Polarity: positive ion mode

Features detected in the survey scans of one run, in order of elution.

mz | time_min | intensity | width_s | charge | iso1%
137.967 | 14.30 | 1.0e1 | 15 | - | -
102.094 | 14.30 | 9.1e0 | 12 | - | -
113.019 | 14.30 | 9.1e0 | 8 | - | -
628.525 | 14.30 | 7.1e0 | 4 | - | -
408.367 | 14.32 | 1.0e1 | 13 | - | -
443.342 | 14.32 | 9.9e0 | 13 | - | -
310.161 | 14.32 | 6.1e0 | 14 | - | -
598.503 | 14.32 | 5.8e0 | 5 | - | -
144.967 | 14.32 | 5.2e0 | 11 | - | -
158.958 | 14.33 | 4.1e0 | 6 | - | -
141.963 | 14.35 | 1.9e1 | 18 | - | -
153.129 | 14.35 | 1.0e1 | 16 | - | -
658.536 | 14.37 | 2.4e1 | 7 | - | -
149.939 | 14.37 | 1.2e1 | 12 | - | -
394.362 | 14.37 | 1.0e1 | 12 | - | -
513.400 | 14.39 | 3.0e0 | 8 | - | -
338.351 | 14.40 | 1.4e1 | 12 | - | -
313.914 | 14.40 | 1.0e1 | 7 | - | -
114.962 | 14.40 | 6.2e0 | 7 | - | -
158.962 | 14.42 | 6.1e0 | 8 | - | -
367.194 | 14.44 | 2.4e1 | 4 | - | -
369.186 | 14.44 | 1.0e1 | 6 | - | -
352.324 | 14.45 | 1.2e1 | 4 | - | -
615.497 | 14.47 | 1.5e1 | 5 | - | -
100.202 | 14.47 | 3.0e0 | 13 | - | -
702.548 | 14.50 | 2.8e1 | 26 | - | -
779.560 | 14.50 | 1.0e1 | 7 | 1 | 50
716.561 | 14.50 | 7.1e0 | 10 | - | -
133.937 | 14.50 | 6.1e0 | 6 | - | -
712.458 | 14.52 | 1.2e1 | 17 | - | -
149.028 | 14.52 | 1.1e1 | 27 | - | -
200.978 | 14.52 | 4.1e0 | 8 | - | -
424.364 | 14.54 | 8.1e0 | 9 | - | -
540.461 | 14.54 | 8.1e0 | 16 | - | -
482.410 | 14.56 | 2.3e1 | 10 | 1 | 26
135.975 | 14.56 | 8.1e0 | 8 | - | -
153.134 | 14.56 | 5.1e0 | 12 | - | -
106.906 | 14.56 | 5.1e0 | 14 | - | -
703.548 | 14.57 | 8.2e0 | 5 | - | -
556.452 | 14.57 | 8.1e0 | 14 | - | -
658.523 | 14.59 | 2.8e1 | 23 | - | -
752.502 | 14.59 | 1.2e1 | 10 | - | -
112.085 | 14.59 | 3.0e0 | 7 | - | -
223.999 | 14.61 | 1.3e1 | 10 | - | -
250.870 | 14.61 | 6.1e0 | 8 | - | -
245.889 | 14.62 | 2.1e1 | 8 | - | -
391.294 | 14.62 | 1.9e1 | 18 | - | -
746.581 | 14.62 | 1.7e1 | 22 | - | -
452.400 | 14.62 | 1.3e1 | 7 | - | -
408.372 | 14.62 | 9.1e0 | 14 | - | -
339.347 | 14.62 | 9.1e0 | 7 | - | -
144.992 | 14.62 | 3.9e0 | 9 | - | -
135.970 | 14.64 | 9.1e0 | 4 | - | -
106.906 | 14.64 | 5.1e0 | 14 | - | -
142.993 | 14.66 | 1.2e1 | 16 | - | -
183.931 | 14.66 | 4.3e0 | 8 | - | -
422.389 | 14.67 | 7.1e0 | 11 | - | -
291.891 | 14.67 | 6.1e0 | 11 | - | -
702.561 | 14.69 | 2.2e1 | 12 | - | -
102.131 | 14.69 | 7.1e0 | 5 | - | -
119.961 | 14.69 | 4.1e0 | 7 | - | -
223.994 | 14.71 | 1.8e1 | 16 | - | -
779.549 | 14.71 | 1.0e1 | 9 | - | -
108.911 | 14.73 | 5.1e0 | 9 | - | -
102.092 | 14.76 | 1.3e1 | 7 | - | -
354.347 | 14.76 | 1.0e1 | 9 | - | -
628.506 | 14.76 | 1.0e1 | 6 | - | -
528.416 | 14.76 | 9.1e0 | 6 | - | -
170.105 | 14.78 | 6.1e0 | 10 | - | -
352.185 | 14.79 | 1.5e1 | 7 | - | -
100.118 | 14.79 | 5.1e0 | 9 | - | -
265.256 | 14.79 | 5.1e0 | 9 | - | -
427.383 | 14.81 | 1.1e1 | 10 | - | -
179.071 | 14.81 | 8.1e0 | 20 | - | -
614.491 | 14.83 | 2.3e1 | 13 | 1 | 49
102.128 | 14.83 | 6.1e0 | 6 | - | -
444.435 | 14.83 | 3.0e0 | 9 | - | -
760.606 | 14.86 | 7.1e0 | 5 | - | -
391.288 | 14.88 | 1.9e1 | 17 | - | -
108.908 | 14.88 | 9.0e0 | 12 | - | -
156.994 | 14.88 | 7.1e0 | 9 | - | -
118.965 | 14.88 | 4.1e0 | 9 | - | -
124.089 | 14.90 | 6.1e0 | 6 | - | -
497.431 | 14.90 | 5.1e0 | 8 | - | -
392.286 | 14.91 | 9.1e0 | 6 | - | -
394.357 | 14.91 | 8.1e0 | 10 | - | -
108.514 | 14.91 | 6.1e0 | 9 | - | -
223.074 | 14.91 | 5.1e0 | 8 | - | -
614.495 | 14.93 | 2.2e1 | 11 | - | -
141.957 | 14.93 | 1.6e1 | 10 | - | -
438.374 | 14.93 | 1.0e1 | 7 | - | -
244.887 | 14.95 | 1.3e1 | 14 | - | -
757.576 | 14.95 | 1.2e1 | 8 | - | -
245.886 | 14.96 | 2.7e1 | 12 | - | -
112.518 | 14.96 | 1.1e1 | 15 | - | -
108.518 | 14.96 | 1.0e1 | 12 | - | -
783.592 | 14.96 | 9.1e0 | 6 | - | -
185.923 | 14.96 | 8.1e0 | 6 | - | -
281.263 | 14.96 | 5.8e0 | 5 | - | -
468.391 | 14.98 | 4.1e0 | 10 | - | -
892.533 | 14.98 | 3.0e0 | 9 | - | -
484.404 | 15.00 | 1.1e1 | 8 | - | -
452.405 | 15.00 | 1.1e1 | 8 | - | -
779.542 | 15.00 | 7.1e0 | 8 | - | -
707.536 | 15.00 | 5.1e0 | 7 | - | -
149.025 | 15.01 | 1.3e1 | 13 | - | -
135.971 | 15.01 | 1.1e1 | 11 | - | -
690.498 | 15.01 | 8.1e0 | 12 | - | -
1025.214 | 15.01 | 3.0e0 | 7 | - | -
135.978 | 15.03 | 9.1e0 | 6 | - | -
410.359 | 15.03 | 8.1e0 | 9 | - | -
128.033 | 15.03 | 7.1e0 | 12 | - | -
537.197 | 15.05 | 8.1e0 | 8 | - | -
540.456 | 15.05 | 8.1e0 | 8 | - | -
338.343 | 15.07 | 1.7e1 | 26 | - | -
142.992 | 15.07 | 1.6e1 | 10 | - | -
313.907 | 15.07 | 1.0e1 | 15 | - | -
584.486 | 15.07 | 8.1e0 | 7 | - | -
341.917 | 15.07 | 5.1e0 | 12 | - | -
113.966 | 15.08 | 2.6e1 | 20 | - | -
102.092 | 15.08 | 2.1e1 | 6 | - | -
149.936 | 15.08 | 1.9e1 | 12 | - | -
610.190 | 15.08 | 1.0e1 | 9 | - | -
108.912 | 15.08 | 9.0e0 | 6 | - | -
731.538 | 15.08 | 6.7e0 | 13 | - | -
109.515 | 15.08 | 6.1e0 | 15 | - | -
153.128 | 15.10 | 1.7e1 | 18 | - | -
102.511 | 15.10 | 9.1e0 | 9 | - | -
100.079 | 15.10 | 5.1e0 | 14 | - | -
421.364 | 15.10 | 5.1e0 | 10 | - | -
141.965 | 15.12 | 1.7e1 | 14 | - | -
615.494 | 15.12 | 1.0e1 | 9 | - | -
381.203 | 15.12 | 7.1e0 | 8 | - | -
172.989 | 15.13 | 1.4e1 | 5 | - | -
156.995 | 15.13 | 5.6e0 | 10 | - | -
702.553 | 15.15 | 2.1e1 | 16 | - | -
746.571 | 15.15 | 1.6e1 | 11 | - | -
113.016 | 15.17 | 1.1e1 | 18 | - | -
187.925 | 15.17 | 8.1e0 | 7 | - | -
440.357 | 15.18 | 1.5e1 | 6 | - | -
147.934 | 15.20 | 1.6e1 | 13 | - | -
137.970 | 15.20 | 1.4e1 | 17 | - | -
171.147 | 15.20 | 8.1e0 | 10 | - | -
146.981 | 15.20 | 4.1e0 | 10 | - | -
141.961 | 15.22 | 2.2e1 | 12 | - | -
324.152 | 15.22 | 1.1e1 | 8 | - | -
149.026 | 15.22 | 9.1e0 | 6 | - | -
103.961 | 15.24 | 1.2e1 | 30 | - | -
366.320 | 15.24 | 9.1e0 | 8 | - | -
791.243 | 15.24 | 6.1e0 | 12 | - | -
715.215 | 15.25 | 1.7e1 | 9 | - | -
690.470 | 15.25 | 1.1e1 | 10 | - | -
274.905 | 15.25 | 7.7e0 | 16 | - | -
291.260 | 15.25 | 7.1e0 | 7 | - | -
228.201 | 15.27 | 2.5e1 | 6 | - | -
284.915 | 15.27 | 1.7e1 | 7 | - | -
484.408 | 15.27 | 1.4e1 | 8 | - | -
302.901 | 15.27 | 1.2e1 | 14 | - | -
782.590 | 15.27 | 1.1e1 | 6 | - | -
528.413 | 15.27 | 1.0e1 | 7 | - | -
758.592 | 15.29 | 7.1e0 | 9 | - | -
100.960 | 15.30 | 1.6e1 | 22 | - | -
561.144 | 15.30 | 1.4e1 | 5 | - | -
181.928 | 15.30 | 4.1e0 | 11 | - | -
778.559 | 15.32 | 2.0e1 | 8 | - | -
391.291 | 15.32 | 2.0e1 | 9 | - | -
186.986 | 15.32 | 1.9e1 | 8 | - | -
482.421 | 15.32 | 1.4e1 | 8 | - | -
712.466 | 15.32 | 9.1e0 | 10 | - | -
757.565 | 15.34 | 1.7e1 | 16 | - | -
102.509 | 15.34 | 1.0e1 | 17 | - | -
144.988 | 15.35 | 1.6e1 | 13 | - | -
452.394 | 15.35 | 1.2e1 | 5 | - | -
241.889 | 15.35 | 1.1e1 | 5 | - | -
927.255 | 15.37 | 2.4e1 | 16 | - | -
223.993 | 15.37 | 1.8e1 | 19 | - | -
244.893 | 15.37 | 1.1e1 | 6 | - | -
119.964 | 15.37 | 1.0e1 | 20 | - | -
483.842 | 15.37 | 6.1e0 | 5 | - | -
101.968 | 15.39 | 2.7e1 | 41 | - | -
245.889 | 15.39 | 2.3e1 | 7 | - | -
756.572 | 15.39 | 2.2e1 | 14 | - | -
102.088 | 15.39 | 1.9e1 | 16 | - | -
371.113 | 15.39 | 1.6e1 | 9 | - | -
484.397 | 15.39 | 1.3e1 | 9 | - | -
108.517 | 15.39 | 1.2e1 | 9 | - | -
153.130 | 15.41 | 1.1e1 | 7 | - | -
410.358 | 15.41 | 1.0e1 | 5 | - | -
304.901 | 15.41 | 6.1e0 | 8 | - | -
455.383 | 15.41 | 4.1e0 | 7 | - | -
147.938 | 15.42 | 2.3e1 | 12 | - | -
1003.347 | 15.42 | 9.1e0 | 5 | - | -
539.158 | 15.42 | 6.1e0 | 6 | - | -
615.498 | 15.44 | 1.6e1 | 6 | - | -
140.969 | 15.44 | 1.5e1 | 10 | - | -
659.527 | 15.44 | 1.1e1 | 6 | - | -
106.909 | 15.44 | 9.1e0 | 11 | - | -
114.966 | 15.44 | 8.1e0 | 7 | - | -
201.990 | 15.44 | 4.1e0 | 6 | - | -
100.228 | 15.44 | 3.0e0 | 10 | - | -
391.291 | 15.46 | 2.4e1 | 12 | - | -
274.279 | 15.46 | 2.1e1 | 5 | - | -
113.964 | 15.46 | 2.1e1 | 6 | - | -
702.531 | 15.46 | 1.9e1 | 6 | - | -
141.964 | 15.46 | 1.8e1 | 7 | - | -
109.516 | 15.46 | 4.8e0 | 7 | - | -
250.184 | 15.46 | 4.1e0 | 5 | - | -
102.092 | 15.47 | 2.0e1 | 12 | - | -
101.966 | 15.47 | 1.8e1 | 12 | - | -
427.382 | 15.47 | 1.6e1 | 8 | - | -
336.317 | 15.47 | 1.2e1 | 14 | - | -
752.484 | 15.47 | 1.0e1 | 16 | - | -
482.835 | 15.47 | 8.1e0 | 28 | - | -
313.913 | 15.47 | 6.1e0 | 9 | - | -
536.185 | 15.49 | 2.5e1 | 11 | - | -
570.465 | 15.49 | 2.4e1 | 12 | - | -
170.104 | 15.49 | 1.4e1 | 19 | - | -
438.378 | 15.49 | 1.4e1 | 9 | - | -
106.913 | 15.49 | 1.1e1 | 9 | - | -
927.268 | 15.51 | 1.7e1 | 11 | 1 | 53
584.494 | 15.51 | 9.1e0 | 11 | - | -
536.176 | 15.52 | 2.4e1 | 7 | - | -
746.581 | 15.52 | 1.9e1 | 9 | - | -
284.917 | 15.52 | 1.8e1 | 6 | - | -
142.101 | 15.52 | 5.1e0 | 12 | - | -
149.934 | 15.54 | 2.1e1 | 14 | - | -
792.244 | 15.54 | 7.1e0 | 6 | - | -
282.281 | 15.56 | 2.9e1 | 24 | - | -
482.407 | 15.56 | 2.3e1 | 19 | - | -
147.932 | 15.56 | 1.5e1 | 8 | - | -
752.525 | 15.56 | 1.3e1 | 12 | - | -
703.562 | 15.56 | 1.2e1 | 11 | - | -
519.136 | 15.56 | 9.1e0 | 11 | - | -
440.366 | 15.58 | 1.9e1 | 22 | - | -
429.407 | 15.58 | 1.6e1 | 10 | - | -
571.469 | 15.58 | 1.3e1 | 8 | - | -
236.166 | 15.58 | 8.1e0 | 11 | - | -
782.570 | 15.59 | 1.0e1 | 5 | - | -
443.338 | 15.59 | 9.1e0 | 13 | - | -
108.909 | 15.59 | 6.1e0 | 9 | - | -
103.957 | 15.59 | 5.7e0 | 10 | - | -
399.326 | 15.59 | 5.1e0 | 5 | - | -
614.485 | 15.61 | 2.2e1 | 9 | - | -
394.355 | 15.61 | 1.0e1 | 6 | - | -
572.461 | 15.61 | 8.8e0 | 8 | - | -
284.914 | 15.63 | 1.7e1 | 8 | - | -
116.972 | 15.63 | 5.1e0 | 4 | - | -
117.965 | 15.64 | 2.7e1 | 9 | - | -
794.604 | 15.64 | 1.9e1 | 7 | - | -
113.968 | 15.64 | 1.6e1 | 12 | - | -
415.393 | 15.64 | 1.2e1 | 8 | - | -
135.979 | 15.64 | 9.1e0 | 13 | - | -
486.294 | 15.64 | 5.1e0 | 8 | - | -
406.335 | 15.66 | 2.9e1 | 11 | - | -
102.509 | 15.66 | 5.1e0 | 10 | - | -
140.999 | 15.68 | 1.9e1 | 17 | - | -
519.151 | 15.68 | 1.2e1 | 7 | - | -
241.889 | 15.68 | 9.1e0 | 12 | - | -
136.024 | 15.68 | 9.1e0 | 7 | - | -
658.514 | 15.69 | 1.9e1 | 6 | - | -
527.448 | 15.69 | 1.1e1 | 22 | - | -
100.964 | 15.69 | 9.0e0 | 7 | - | -
112.088 | 15.69 | 7.1e0 | 8 | - | -
207.166 | 15.69 | 6.1e0 | 14 | - | -
758.580 | 15.71 | 1.2e1 | 19 | - | -
324.155 | 15.71 | 1.1e1 | 10 | - | -
687.185 | 15.71 | 5.1e0 | 15 | - | -
184.991 | 15.73 | 1.9e1 | 31 | - | -
703.559 | 15.73 | 1.3e1 | 5 | - | -
756.582 | 15.73 | 1.0e1 | 9 | - | -
459.341 | 15.73 | 4.1e0 | 8 | - | -
427.383 | 15.75 | 2.0e1 | 14 | - | -
610.194 | 15.75 | 2.0e1 | 8 | - | -
611.201 | 15.75 | 1.3e1 | 20 | - | -
112.020 | 15.75 | 1.1e1 | 16 | - | -
572.433 | 15.75 | 1.1e1 | 8 | - | -
529.419 | 15.75 | 6.1e0 | 7 | - | -
835.254 | 15.75 | 5.1e0 | 10 | - | -
355.280 | 15.75 | 5.1e0 | 10 | - | -
482.420 | 15.76 | 1.8e1 | 8 | - | -
102.129 | 15.76 | 1.4e1 | 5 | - | -
170.098 | 15.76 | 1.4e1 | 9 | - | -
575.425 | 15.76 | 1.1e1 | 8 | - | -
103.961 | 15.76 | 8.1e0 | 12 | - | -
340.151 | 15.76 | 6.1e0 | 4 | - | -
396.332 | 15.78 | 1.5e1 | 10 | - | -
286.922 | 15.78 | 6.1e0 | 8 | - | -
537.173 | 15.80 | 2.1e1 | 19 | - | -
658.525 | 15.80 | 1.7e1 | 17 | - | -
136.025 | 15.80 | 8.6e0 | 5 | - | -
153.130 | 15.80 | 8.1e0 | 18 | - | -
142.995 | 15.80 | 7.1e0 | 16 | - | -
570.472 | 15.81 | 2.7e1 | 27 | - | -
538.173 | 15.81 | 1.6e1 | 15 | - | -
223.990 | 15.81 | 1.4e1 | 14 | - | -
142.103 | 15.81 | 9.9e0 | 10 | - | -
146.987 | 15.81 | 6.1e0 | 11 | - | -
716.569 | 15.83 | 2.5e1 | 8 | - | -
392.289 | 15.83 | 8.2e0 | 11 | - | -
112.092 | 15.83 | 7.1e0 | 16 | - | -
438.392 | 15.85 | 1.7e1 | 12 | - | -
791.235 | 15.85 | 7.1e0 | 8 | - | -
686.206 | 15.85 | 7.1e0 | 12 | - | -
139.991 | 15.87 | 1.3e1 | 10 | - | -
394.351 | 15.87 | 1.0e1 | 10 | - | -
440.368 | 15.88 | 2.3e1 | 7 | - | -
245.885 | 15.88 | 2.0e1 | 12 | - | -
612.191 | 15.88 | 1.1e1 | 8 | - | -
102.133 | 15.88 | 1.1e1 | 11 | - | -
626.223 | 15.88 | 6.4e0 | 8 | - | -
117.961 | 15.90 | 1.8e1 | 4 | - | -
108.911 | 15.90 | 9.1e0 | 16 | - | -
187.136 | 15.90 | 5.1e0 | 10 | - | -
267.278 | 15.90 | 4.1e0 | 11 | - | -
183.969 | 15.92 | 4.1e0 | 7 | - | -
610.198 | 15.93 | 2.1e1 | 21 | - | -
715.213 | 15.95 | 1.4e1 | 10 | - | -
401.298 | 15.95 | 1.1e1 | 8 | - | -
747.571 | 15.95 | 7.1e0 | 7 | - | -
341.259 | 15.95 | 4.1e0 | 6 | - | -
614.491 | 15.97 | 2.3e1 | 9 | - | -
538.183 | 15.97 | 1.7e1 | 9 | - | -
527.444 | 15.97 | 1.2e1 | 8 | - | -
758.241 | 15.98 | 5.1e0 | 6 | - | -
691.476 | 15.98 | 4.1e0 | 7 | - | -
115.968 | 16.00 | 2.3e1 | 18 | - | -
571.475 | 16.00 | 1.1e1 | 9 | - | -
117.965 | 16.00 | 9.1e0 | 5 | - | -
186.984 | 16.00 | 8.0e0 | 5 | - | -
102.095 | 16.04 | 2.3e1 | 37 | - | -
102.129 | 16.04 | 1.3e1 | 15 | - | -
124.089 | 16.04 | 7.1e0 | 13 | - | -
616.476 | 16.04 | 5.2e0 | 8 | - | -
113.109 | 16.04 | 3.0e0 | 6 | - | -
147.937 | 16.05 | 2.5e1 | 16 | - | -
391.295 | 16.05 | 2.2e1 | 20 | - | -
529.443 | 16.05 | 5.1e0 | 8 | - | -
538.190 | 16.07 | 1.3e1 | 8 | - | -
112.018 | 16.07 | 1.0e1 | 8 | - | -
244.891 | 16.07 | 7.1e0 | 9 | - | -
572.454 | 16.07 | 7.1e0 | 15 | - | -
484.397 | 16.09 | 2.1e1 | 5 | - | -
396.344 | 16.09 | 1.1e1 | 13 | - | -
106.904 | 16.09 | 6.1e0 | 9 | - | -
149.937 | 16.10 | 2.7e1 | 27 | - | -
256.277 | 16.10 | 8.9e0 | 8 | - | -
424.378 | 16.12 | 8.1e0 | 7 | - | -
103.091 | 16.12 | 8.1e0 | 6 | - | -
112.086 | 16.14 | 6.1e0 | 9 | - | -
200.175 | 16.14 | 5.1e0 | 7 | - | -
614.493 | 16.15 | 1.7e1 | 9 | - | -
659.529 | 16.15 | 7.1e0 | 7 | - | -
101.965 | 16.15 | 6.9e0 | 7 | - | -
684.222 | 16.15 | 6.1e0 | 10 | - | -
105.959 | 16.15 | 5.1e0 | 10 | - | -
227.177 | 16.15 | 5.1e0 | 8 | - | -
170.101 | 16.17 | 2.3e1 | 22 | - | -
570.453 | 16.17 | 1.3e1 | 7 | - | -
658.502 | 16.17 | 1.2e1 | 11 | - | -
140.998 | 16.17 | 9.6e0 | 18 | - | -
209.156 | 16.17 | 8.1e0 | 11 | - | -
408.942 | 16.17 | 7.1e0 | 10 | - | -
175.148 | 16.17 | 6.1e0 | 3 | - | -
142.999 | 16.17 | 5.7e0 | 12 | - | -
114.097 | 16.17 | 4.1e0 | 6 | - | -
117.062 | 16.17 | 2.0e0 | 9 | - | -
438.388 | 16.19 | 1.1e1 | 11 | - | -
281.257 | 16.19 | 6.3e0 | 10 | - | -
102.512 | 16.19 | 6.1e0 | 4 | - | -
100.074 | 16.19 | 4.1e0 | 11 | - | -
113.077 | 16.19 | 4.1e0 | 7 | - | -
100.952 | 16.19 | 3.0e0 | 8 | - | -
147.932 | 16.21 | 2.7e1 | 12 | - | -
175.059 | 16.21 | 4.1e0 | 7 | - | -
102.134 | 16.22 | 1.3e1 | 8 | - | -
153.130 | 16.22 | 9.1e0 | 9 | - | -
184.989 | 16.22 | 8.1e0 | 4 | - | -
350.260 | 16.22 | 6.1e0 | 9 | - | -
484.405 | 16.24 | 1.9e1 | 7 | - | -
115.969 | 16.24 | 1.5e1 | 5 | - | -
613.183 | 16.24 | 9.1e0 | 7 | - | -
371.109 | 16.26 | 1.5e1 | 4 | - | -
245.890 | 16.26 | 1.2e1 | 12 | - | -
106.909 | 16.26 | 1.0e1 | 19 | - | -
644.231 | 16.26 | 1.0e1 | 7 | - | -
928.259 | 16.26 | 3.0e0 | 10 | - | -
117.062 | 16.26 | 2.0e0 | 9 | - | -
142.100 | 16.27 | 1.2e1 | 17 | - | -
138.985 | 16.27 | 1.0e1 | 9 | - | -
305.278 | 16.27 | 4.1e0 | 8 | - | -
536.169 | 16.29 | 1.9e1 | 8 | - | -
144.989 | 16.29 | 1.4e1 | 19 | - | -
538.174 | 16.29 | 9.8e0 | 18 | - | -
100.014 | 16.29 | 9.1e0 | 12 | - | -
101.009 | 16.31 | 4.1e0 | 13 | - | -
686.171 | 16.31 | 3.0e0 | 5 | - | -
153.125 | 16.32 | 5.1e0 | 9 | - | -
111.020 | 16.34 | 1.8e1 | 5 | - | -
170.097 | 16.34 | 1.7e1 | 8 | - | -
243.890 | 16.36 | 2.3e1 | 17 | - | -
